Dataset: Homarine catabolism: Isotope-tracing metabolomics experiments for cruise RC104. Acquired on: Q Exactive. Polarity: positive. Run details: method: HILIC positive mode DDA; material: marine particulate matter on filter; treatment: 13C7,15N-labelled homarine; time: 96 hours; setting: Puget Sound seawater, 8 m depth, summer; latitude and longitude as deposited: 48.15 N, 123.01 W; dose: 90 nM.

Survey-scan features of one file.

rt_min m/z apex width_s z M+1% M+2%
14.68 195.958 1.3e4 32 - - -
14.68 296.934 1.3e4 29 - - -
14.68 181.162 8.4e3 12 - - -
14.68 77.039 8.2e3 51 - - -
14.70 264.013 3.6e4 34 - - -
14.70 880.487 2.7e4 20 - - -
14.70 422.897 1.5e4 49 - - -
14.70 249.026 1.4e4 25 - - -
14.70 117.066 1.2e4 13 - - -
14.70 264.031 9.5e3 13 - - -
14.70 484.960 8.7e3 13 - - -
14.70 199.169 8.1e3 33 - - -
14.73 246.027 3.2e4 41 - - -
14.73 470.881 2.9e4 49 - - -
14.73 95.047 2.0e4 34 - - -
14.73 609.861 1.2e4 40 - - -
14.73 369.955 1.2e4 22 - - -
14.73 367.908 1.1e4 22 - - -
14.73 461.927 1.0e4 37 - - -
14.75 182.033 2.4e4 13 - - -
14.75 511.894 2.3e4 45 - - -
14.75 219.978 2.1e4 40 - - -
14.75 61.048 1.4e4 27 - - -
14.75 464.876 1.1e4 26 - - -
14.75 193.133 9.8e3 54 - - -
14.75 485.895 9.5e3 7 - - -
14.77 247.024 1.5e4 36 - - -
14.77 245.020 1.4e4 40 - - -
14.77 222.967 1.3e4 38 - - -
14.79 477.905 1.9e4 36 - - -
14.79 220.133 1.7e4 97 - - -
14.79 625.839 1.4e4 33 - - -
14.79 467.930 1.1e4 13 - - -
14.79 121.068 9.3e3 13 - - -
14.79 165.146 9.0e3 18 - - -
14.79 230.084 8.2e3 5 - - -
14.83 81.521 1.8e4 55 - - -
14.83 262.005 8.9e3 23 - - -
14.85 95.086 8.4e3 94 - - -
14.85 131.081 8.2e3 9 - - -
